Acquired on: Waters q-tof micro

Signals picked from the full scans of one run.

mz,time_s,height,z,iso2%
489.227,56,1.7e3,-,-
494.323,57,1.6e3,1,-
474.357,57,1.4e3,1,-
228.269,58,4.5e3,-,-
424.342,58,3.7e3,-,-
332.332,58,4.3e3,-,-
157.014,59,1.5e3,-,-
425.215,59,6.3e3,1,-
441.189,59,7.2e3,-,-
329.158,60,1.8e3,1,-
185.081,60,1.6e3,-,-
273.097,60,1.4e3,-,-
425.346,60,1.4e3,-,-
520.339,60,1.3e3,-,-
309.205,62,1.9e3,-,-
287.221,62,1.7e3,1,-
185.118,62,6.8e3,1,-
139.112,62,1.4e3,-,-
450.358,62,1.8e3,1,-
288.290,63,1.4e3,1,-
424.348,63,1.5e3,-,-
466.331,65,1.5e3,1,-
338.342,65,1.5e3,-,-
446.420,67,2.2e3,-,-
497.345,67,1.4e3,-,-
476.372,67,2.6e3,-,-
504.462,68,2.0e3,1,10
284.331,68,2.9e3,-,-
688.515,68,1.5e3,-,-
644.491,69,1.5e3,1,-
228.233,69,4.9e3,-,-
280.098,70,3.1e3,-,-
600.469,70,2.2e3,-,-
392.292,71,2.2e3,-,-
336.326,71,1.5e3,-,-
556.444,71,2.2e3,-,-
512.418,72,2.9e3,-,-
390.278,72,2.5e3,-,-
104.107,72,1.6e3,-,-
402.358,73,4.8e3,1,-
434.340,73,2.9e3,-,-
352.322,73,3.3e3,1,-
522.355,73,1.1e4,1,-
374.301,73,1.8e3,-,-
695.361,73,9.2e3,-,-
659.287,73,7.7e3,1,-
681.342,74,3.9e3,-,-
710.397,74,2.0e3,-,-
451.362,74,1.5e3,-,-
452.372,74,2.2e3,1,-
696.364,75,3.3e3,-,-
256.300,75,3.2e3,1,-
407.337,75,3.6e3,1,-
468.388,75,2.1e3,-,-
424.363,76,1.6e3,-,-
360.362,76,1.5e3,-,-
368.352,76,1.4e3,1,-
338.341,76,1.5e3,-,-
363.311,77,3.9e3,1,-
570.459,78,1.3e3,-,-
480.345,78,6.8e3,1,-
658.512,78,1.7e3,-,-
319.286,79,2.3e3,-,-
418.391,80,1.6e3,-,-
614.483,80,2.3e3,1,-
374.364,81,9.6e3,1,-
482.361,81,5.5e3,1,-
570.456,82,2.2e3,-,-
421.351,83,1.5e3,-,-
338.342,83,1.7e3,-,-
506.361,83,1.8e3,1,-
508.374,83,2.1e3,-,-
526.428,83,2.0e3,-,-
582.389,85,3.5e3,2,-
563.801,85,2.7e3,-,-
563.636,85,2.5e3,-,-
482.404,85,2.0e3,1,-
563.663,85,5.2e3,-,-
545.409,85,3.3e3,-,-
864.095,85,2.4e3,1,-
1148.313,85,4.0e3,1,-
1163.787,85,3.6e3,1,28
866.608,85,2.7e3,2,-
864.105,85,1.9e3,-,-
301.186,86,2.3e3,2,-
653.387,86,5.4e3,-,-
421.351,87,2.0e3,1,-
104.107,87,3.2e3,-,-
654.390,87,2.1e3,-,-
416.410,88,2.5e3,1,-
669.355,88,1.5e3,-,-
474.451,88,7.9e3,-,-
428.373,88,7.3e3,1,-
377.326,89,3.1e3,1,-
532.494,89,5.5e3,-,-
429.379,89,1.9e3,1,-
475.453,89,2.1e3,-,-
454.388,89,1.5e3,-,-
354.336,89,1.5e3,1,-
533.495,90,1.5e3,1,-
